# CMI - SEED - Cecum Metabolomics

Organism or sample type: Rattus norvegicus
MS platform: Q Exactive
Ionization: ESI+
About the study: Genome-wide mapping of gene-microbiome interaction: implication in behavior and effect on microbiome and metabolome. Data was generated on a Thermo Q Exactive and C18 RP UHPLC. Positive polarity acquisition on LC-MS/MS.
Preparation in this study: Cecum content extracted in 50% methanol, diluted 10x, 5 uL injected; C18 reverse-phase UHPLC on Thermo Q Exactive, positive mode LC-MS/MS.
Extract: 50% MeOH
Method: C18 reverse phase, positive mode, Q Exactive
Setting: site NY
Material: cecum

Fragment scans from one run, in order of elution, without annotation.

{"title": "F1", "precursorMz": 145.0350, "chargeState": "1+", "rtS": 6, "mzs": [84.9597,97.0075,121.9659,122.0191], "intensities": [14.54,7.62,10.57,100.00]}

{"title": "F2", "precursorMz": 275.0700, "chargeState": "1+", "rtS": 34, "mzs": [126.0547,138.0550,159.0276,258.0637], "intensities": [7.79,5.32,100.00,8.04]}

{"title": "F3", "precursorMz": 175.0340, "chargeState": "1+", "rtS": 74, "mzs": [146.0597,147.0627,151.9368,175.0336], "intensities": [100.00,10.04,5.62,16.56]}

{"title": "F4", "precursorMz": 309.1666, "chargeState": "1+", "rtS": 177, "mzs": [57.9627,72.0490,273.8935,309.1664], "intensities": [8.85,10.71,11.77,100.00]}

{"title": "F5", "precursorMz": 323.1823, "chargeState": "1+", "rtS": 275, "mzs": [52.0745,53.9167,127.0633,323.1819], "intensities": [1.42,1.67,1.86,100.00]}

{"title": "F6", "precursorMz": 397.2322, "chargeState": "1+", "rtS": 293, "mzs": [62.9820,200.9675,272.1270,374.7899,397.2315], "intensities": [43.04,3.53,16.55,3.60,100.00]}

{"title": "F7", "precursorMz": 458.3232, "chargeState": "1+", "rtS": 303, "mzs": [59.9167,86.0667,145.9831,400.2449,458.3236], "intensities": [1.71,2.36,2.41,5.52,100.00]}

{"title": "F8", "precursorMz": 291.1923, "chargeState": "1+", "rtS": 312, "mzs": [95.0854,183.7876,242.2470,291.1928], "intensities": [4.00,5.29,18.48,100.00]}

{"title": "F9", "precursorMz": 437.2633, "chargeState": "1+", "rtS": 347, "mzs": [88.4593,171.5699,187.2977,437.2617], "intensities": [2.51,2.28,2.33,100.00]}

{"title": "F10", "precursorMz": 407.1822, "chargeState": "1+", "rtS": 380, "mzs": [83.0738,95.0854,230.1871,407.1815], "intensities": [5.18,7.76,6.15,100.00]}

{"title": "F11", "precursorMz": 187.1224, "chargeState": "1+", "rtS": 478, "mzs": [64.0881,88.0214,122.9643,187.1225], "intensities": [2.74,24.02,19.92,100.00]}

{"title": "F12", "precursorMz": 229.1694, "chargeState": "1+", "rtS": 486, "mzs": [213.7613,229.1694], "intensities": [4.56,100.00]}
